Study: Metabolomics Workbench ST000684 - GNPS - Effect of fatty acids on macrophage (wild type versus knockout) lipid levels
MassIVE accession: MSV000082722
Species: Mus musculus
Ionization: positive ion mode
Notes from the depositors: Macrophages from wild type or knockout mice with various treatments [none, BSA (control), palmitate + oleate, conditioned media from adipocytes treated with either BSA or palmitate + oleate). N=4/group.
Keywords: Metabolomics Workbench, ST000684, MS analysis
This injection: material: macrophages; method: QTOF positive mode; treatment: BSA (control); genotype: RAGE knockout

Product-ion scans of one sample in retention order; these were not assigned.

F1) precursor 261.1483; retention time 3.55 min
#m/z,int
54.988,4
88.113,4
98.975,100
99.977,36
139.999,32
141.003,33
141.041,11
150.068,6
158.993,27
159.033,40
160.003,16
160.037,27
200.062,7
200.976,7
201.031,10
201.054,11
201.063,8
201.099,6
220.060,4
226.149,4
226.172,11
226.189,5

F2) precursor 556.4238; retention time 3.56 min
#m/z,int
59.062,10
89.060,9
133.085,21
167.031,11
177.109,16
207.106,9
223.093,11
225.114,13
233.085,9
251.092,52
269.102,43
371.228,100
475.436,8
477.396,13
521.380,14
521.401,20
521.427,8
538.461,16
539.378,10
539.404,30
539.458,12
554.677,9

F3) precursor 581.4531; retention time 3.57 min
#m/z,int
59.063,12
97.074,1
123.120,1
191.108,1
191.152,1
191.172,1
301.138,11
301.168,2
302.144,7
302.177,1
303.144,5
303.159,3
442.318,1
479.354,1
521.320,1
523.306,1
545.432,1
563.293,1
563.417,3
564.439,1
581.452,100

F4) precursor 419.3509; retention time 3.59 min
#m/z,int
59.064,7
69.074,4
71.089,5
93.068,6
95.084,4
127.147,11
149.024,23
157.096,5
161.133,5
175.113,4
271.203,12
299.271,5
338.206,7
343.296,11
365.316,42
383.303,6
383.332,77
384.300,4
384.338,17
401.338,74
402.353,10
419.353,100

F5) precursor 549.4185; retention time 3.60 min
#m/z,int
89.060,5
133.085,7
155.099,1
177.112,5
199.126,1
204.981,1
221.138,3
265.168,1
309.188,1
317.104,3
341.341,2
353.219,2
406.247,3
414.764,2
489.258,9
503.307,1
532.395,2
540.904,27
541.409,11
547.348,1
547.662,1
549.415,100

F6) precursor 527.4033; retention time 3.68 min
#m/z,int
59.064,1
87.047,1
89.061,5
133.086,8
155.102,2
177.114,5
199.124,2
221.137,3
265.167,2
309.191,3
341.346,3
353.221,2
384.235,5
385.359,2
392.749,2
503.314,2
509.413,2
510.382,3
518.888,37
519.385,4
519.406,4
527.403,100

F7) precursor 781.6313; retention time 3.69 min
#m/z,int
184.071,4
381.299,100
391.326,5
413.260,3
423.321,3
622.473,2
721.445,6
763.503,3
764.517,5
781.641,57

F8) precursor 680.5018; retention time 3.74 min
#m/z,int
149.024,3
184.073,21
279.156,3
280.169,3
401.342,3
440.188,3
539.396,3
539.469,4
565.481,2
565.540,7
620.234,3
622.446,100
645.487,6
662.465,4
663.448,14
680.500,61

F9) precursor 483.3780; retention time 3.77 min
#m/z,int
59.062,2
89.059,7
133.086,8
177.111,5
199.127,2
221.141,3
265.164,2
270.281,3
340.211,7
340.710,2
348.718,2
415.254,3
423.325,62
442.336,3
459.293,2
466.351,6
466.373,2
466.851,2
474.864,50
475.366,10
476.307,2
483.378,100

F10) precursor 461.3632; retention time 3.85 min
#m/z,int
71.062,13
85.104,2
89.061,5
133.086,8
177.116,6
199.130,2
221.134,2
265.160,2
318.195,9
326.714,2
378.234,2
383.317,3
412.352,2
420.282,3
426.329,2
426.377,2
444.337,10
444.848,2
452.851,36
453.354,8
459.279,5
461.365,100

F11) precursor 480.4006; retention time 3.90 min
#m/z,int
88.113,58
89.115,23
90.117,2
133.089,3
149.026,5
150.025,2
150.095,2
167.042,2
167.994,16
168.041,2
373.105,2
420.311,6
420.373,2
422.326,7
439.317,7
445.358,3
445.395,12
462.243,6
463.393,7
463.406,15
480.396,100

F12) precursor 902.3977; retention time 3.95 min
#m/z,int
649.213,4
689.244,5
767.291,12
807.323,10
885.369,100
886.370,8
887.328,3
902.396,11

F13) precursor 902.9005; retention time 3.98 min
#m/z,int
649.212,3
650.216,3
689.243,3
690.247,3
767.290,8
768.293,10
807.322,5
808.325,8
885.367,66
886.370,100
887.370,6
902.897,4

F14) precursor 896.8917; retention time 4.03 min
#m/z,int
184.074,3
767.270,3
767.293,5
768.281,3
807.318,4
885.376,83
886.376,36
887.356,4
888.377,8
890.381,3
891.374,100
892.386,27
896.895,32

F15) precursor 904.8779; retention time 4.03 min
#m/z,int
691.246,2
768.289,2
769.299,5
770.305,4
809.332,4
810.336,4
885.372,27
886.374,11
887.378,48
888.380,100
889.382,2
904.877,7

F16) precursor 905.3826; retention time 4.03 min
#m/z,int
769.299,3
770.303,5
810.333,4
885.371,9
886.376,10
887.377,6
888.380,100

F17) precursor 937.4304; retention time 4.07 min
#m/z,int
88.113,2
767.273,3
767.303,4
885.369,100
886.376,30
902.394,17
903.394,4
908.368,3
920.414,2
937.437,4

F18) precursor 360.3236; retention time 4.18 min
#m/z,int
77.039,1
88.110,1
105.034,10
163.075,41
214.950,2
301.133,8
343.152,10
343.175,1
343.260,1
343.302,1
343.322,2
360.325,100

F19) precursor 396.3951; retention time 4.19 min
#m/z,int
59.063,100
88.113,4
118.126,4
256.971,3
295.152,5
295.191,5
338.345,10
351.338,5
355.273,3
364.340,4
378.366,8
379.310,10
379.353,4
396.396,96

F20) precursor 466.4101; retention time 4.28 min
#m/z,int
74.098,6
75.098,3
87.050,2
88.114,66
173.095,8
302.148,5
379.303,37
425.329,23
425.346,23
448.373,16
448.406,8
466.409,100

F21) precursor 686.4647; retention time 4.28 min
#m/z,int
113.133,3
149.024,36
167.032,10
184.074,12
205.085,9
261.151,5
279.159,39
296.179,2
385.242,3
391.285,100
408.308,2
686.474,70

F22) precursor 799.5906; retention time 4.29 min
#m/z,int
113.132,4
149.022,33
150.025,8
167.033,9
184.072,33
185.076,6
256.272,4
261.150,6
262.153,4
279.161,12
280.162,5
391.286,76
392.290,73
408.310,10
409.304,6
616.516,30
616.543,7
640.500,9
658.509,8
740.495,18
740.521,27
781.556,100

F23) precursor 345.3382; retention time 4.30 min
#m/z,int
57.038,11
98.985,5
121.100,6
153.065,8
155.031,24
181.015,12
233.179,6
247.070,12
262.971,4
268.174,4
285.168,89
295.236,11
309.243,11
310.160,4
327.213,13
327.999,30
328.084,100
328.134,4
328.152,7
328.165,10
328.201,13
345.340,89

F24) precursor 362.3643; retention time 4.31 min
#m/z,int
57.035,4
57.074,4
71.087,4
75.045,5
93.055,13
260.956,2
277.216,5
279.178,3
302.142,5
327.248,7
327.292,2
327.331,4
345.167,4
345.250,2
345.266,5
345.335,100
362.361,24

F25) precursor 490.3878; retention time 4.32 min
#m/z,int
88.114,4
100.111,28
123.115,3
133.080,2
149.018,1
317.107,2
351.301,4
391.281,5
395.327,3
407.278,3
416.352,7
417.346,5
417.367,5
437.368,1
449.241,2
449.334,3
455.342,20
473.188,4
473.274,7
473.320,6
473.424,2
490.386,100

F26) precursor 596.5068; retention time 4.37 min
#m/z,int
89.063,2
133.085,3
177.114,5
184.074,5
309.162,2
318.115,2
341.342,2
383.311,1
385.365,2
477.395,3
489.060,3
503.448,4
505.391,4
561.423,5
561.455,14
578.466,5
578.496,2
579.349,2
579.445,8
579.487,34
594.572,2
596.503,100

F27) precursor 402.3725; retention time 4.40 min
#m/z,int
88.111,3
113.061,3
129.052,4
137.138,3
159.122,3
179.102,4
241.186,4
247.140,3
255.197,4
283.256,6
301.135,3
325.313,4
342.096,3
353.309,5
361.305,5
367.235,6
367.287,4
367.337,45
384.361,3
385.204,6
385.266,10
385.343,100

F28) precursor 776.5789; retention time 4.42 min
#m/z,int
184.073,14
591.497,1
617.512,1
758.564,16
776.579,100

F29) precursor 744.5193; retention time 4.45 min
#m/z,int
184.072,3
249.181,1
335.249,1
362.267,1
561.452,11
585.465,1
585.510,1
603.513,1
629.549,1
685.441,13
726.482,1
726.512,1
726.538,1
744.516,100

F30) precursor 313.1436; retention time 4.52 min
#m/z,int
65.042,3
91.055,87
149.023,100
181.080,3
181.089,3
205.086,26
239.076,6
295.145,3
313.144,61

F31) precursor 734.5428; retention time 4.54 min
#m/z,int
184.073,20
549.482,3
551.396,2
575.511,5
593.515,8
616.181,2
676.492,86
716.513,2
716.564,3
734.542,100

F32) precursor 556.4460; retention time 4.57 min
#m/z,int
89.059,2
133.086,4
149.096,1
177.111,4
223.094,2
225.108,1
251.093,3
269.099,4
283.264,12
371.228,24
475.378,1
489.403,3
489.445,3
493.386,1
521.385,5
521.447,5
521.488,1
539.389,3
539.412,3
539.443,3
539.492,1
556.441,100

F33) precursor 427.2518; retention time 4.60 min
#m/z,int
59.063,1
88.114,2
101.059,1
105.034,1
149.018,1
164.985,10
178.999,18
180.979,2
194.990,2
219.030,1
247.063,11
261.076,3
295.144,1
329.130,1
347.166,1
392.359,2
409.385,3
410.348,1
410.368,4
410.432,1
427.252,100

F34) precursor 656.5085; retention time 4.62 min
#m/z,int
109.096,2
155.111,1
266.173,3
266.183,1
309.048,2
313.273,1
377.116,1
383.246,25
467.376,33
481.386,4
488.321,1
591.383,6
621.526,1
639.458,3
639.489,2
639.533,1
656.517,100

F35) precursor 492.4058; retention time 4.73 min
#m/z,int
74.097,4
101.113,4
102.127,100
251.043,2
307.104,9
307.117,6
362.193,3
363.174,24
411.084,2
419.249,17
419.418,3
439.361,3
457.251,3
475.285,18
475.313,32
492.405,80

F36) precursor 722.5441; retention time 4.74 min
#m/z,int
184.072,32
359.258,4
496.338,7
517.471,3
663.466,3
664.490,100
705.467,2

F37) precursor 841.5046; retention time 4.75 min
#m/z,int
184.073,3
337.279,1
361.268,1
383.254,1
407.250,1
407.268,1
457.234,6
481.228,6
505.228,10
656.556,1
783.567,1
807.580,1
823.508,1
823.554,1
823.575,1
823.632,1
841.506,100

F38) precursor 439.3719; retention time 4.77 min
#m/z,int
59.062,43
88.108,4
95.085,3
102.130,4
137.095,3
137.135,3
175.107,1
214.954,3
233.124,4
240.164,3
250.179,1
347.294,3
347.325,10
379.148,9
381.328,17
389.343,10
398.302,1
407.356,10
421.222,4
421.404,4
421.421,7
439.368,100

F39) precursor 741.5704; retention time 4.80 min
#m/z,int
184.072,7
351.349,3
360.266,3
558.487,47
682.479,100
723.517,4

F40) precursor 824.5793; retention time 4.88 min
#m/z,int
184.074,13
325.274,13
385.276,10
551.505,10
635.510,1
641.510,1
665.516,1
683.534,1
765.509,1
789.513,1
806.572,25
807.519,5
824.581,100

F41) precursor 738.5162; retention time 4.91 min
#m/z,int
184.073,2
239.233,1
279.262,1
283.206,1
285.243,13
311.257,24
313.273,24
339.290,18
357.234,1
362.254,1
364.268,2
375.251,11
531.450,1
533.446,1
549.487,3
597.485,8
685.509,2
685.540,2
703.496,5
720.492,4
721.503,16
738.512,100

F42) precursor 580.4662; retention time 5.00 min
#m/z,int
59.062,5
104.108,3
184.071,1
301.065,1
301.141,31
302.144,32
563.523,1
580.470,100

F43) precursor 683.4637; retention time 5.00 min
#m/z,int
59.063,4
203.173,1
301.135,2
301.143,3
319.220,2
320.229,2
320.238,1
344.334,1
364.260,6
365.263,4
395.226,1
413.266,2
439.328,1
499.480,1
500.499,2
542.495,1
568.581,1
624.492,8
629.445,1
648.547,1
666.500,3
683.474,100

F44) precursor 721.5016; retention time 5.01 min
#m/z,int
184.072,72
285.242,19
311.258,94
313.142,10
313.275,100
314.151,11
339.291,22
391.285,13
392.288,10
467.362,22
536.484,36
606.555,24
634.495,7
661.463,8
661.491,13
663.517,23
685.471,14
685.503,9
703.499,9
703.534,12
703.578,19
704.536,8

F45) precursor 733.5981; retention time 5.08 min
#m/z,int
184.073,29
455.300,3
548.471,8
574.501,3
592.497,5
592.527,4
675.540,100
678.519,3
715.502,3
715.550,4

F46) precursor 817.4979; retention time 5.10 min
#m/z,int
184.074,6
311.261,1
312.267,3
313.245,1
313.264,1
391.301,2
407.241,2
407.266,1
433.214,2
433.234,7
505.233,12
678.510,1
700.478,3
713.493,2
716.552,2
757.429,2
758.423,1
799.536,2
799.564,3
799.605,2
800.544,2
817.507,100

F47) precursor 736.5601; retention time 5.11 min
#m/z,int
184.074,18
678.509,100
736.562,22

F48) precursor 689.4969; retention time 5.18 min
#m/z,int
146.981,3
184.073,48
185.075,5
495.440,5
517.420,9
519.485,3
591.498,3
641.417,17
654.474,2
671.543,5
672.519,2
678.508,100
679.511,17

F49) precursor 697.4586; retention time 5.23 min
#m/z,int
251.042,5
307.113,10
363.171,35
419.235,38
455.202,2
467.374,3
475.297,52
507.406,2
514.466,3
525.473,6
623.396,3
623.425,2
624.375,2
624.403,3
638.449,6
638.480,3
662.534,4
679.456,11
679.551,4
680.455,4
680.527,3
697.462,100

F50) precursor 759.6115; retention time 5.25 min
#m/z,int
184.072,25
574.496,7
618.515,5
701.561,100

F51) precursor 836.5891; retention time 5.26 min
#m/z,int
184.073,14
576.508,5
651.533,3
778.542,100
818.598,3
836.595,53

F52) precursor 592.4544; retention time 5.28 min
#m/z,int
149.095,2
191.114,3
276.146,1
276.162,3
278.180,8
304.154,4
322.165,12
322.182,2
340.185,1
385.349,4
399.336,1
403.368,2
458.389,1
518.394,3
534.355,2
534.528,1
535.479,2
536.499,8
557.276,1
557.459,1
575.520,1
592.459,100

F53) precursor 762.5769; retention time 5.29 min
#m/z,int
184.073,16
704.523,100
762.578,26

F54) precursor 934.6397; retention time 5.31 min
#m/z,int
415.176,6
471.239,6
527.301,10
544.489,1
563.228,3
581.241,5
583.362,2
619.287,3
637.302,9
639.430,3
675.353,5
693.364,12
731.413,8
749.423,24
787.474,2
805.492,6
843.519,1
843.555,1
861.548,2
861.578,1
899.634,1
934.643,100

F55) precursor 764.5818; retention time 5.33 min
#m/z,int
184.072,15
185.075,4
311.257,3
337.275,3
339.289,4
579.532,3
605.547,2
623.490,3
705.529,11
706.529,100
746.516,7
747.514,3

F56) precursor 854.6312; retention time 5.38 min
#m/z,int
125.001,4
184.072,100
354.311,5
575.499,10
576.504,17
577.512,52
669.537,7
669.566,8
754.528,11
796.540,13
796.574,10
836.618,83
837.539,21
837.608,7

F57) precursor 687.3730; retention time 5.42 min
#m/z,int
113.133,3
149.023,64
150.026,9
167.026,3
167.036,10
168.031,3
184.072,10
185.073,3
205.088,17
206.089,6
262.148,4
279.160,32
280.163,29
391.286,71
392.286,100
409.327,6
545.456,3
546.461,90
589.494,5
627.414,2
669.525,2
687.383,13

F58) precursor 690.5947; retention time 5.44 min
#m/z,int
125.000,4
184.073,100
185.076,26
672.551,6
688.367,2

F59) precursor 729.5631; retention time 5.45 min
#m/z,int
124.999,2
184.073,100
185.076,13

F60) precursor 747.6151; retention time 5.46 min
#m/z,int
184.073,37
469.328,2
562.496,3
575.503,49
689.556,100
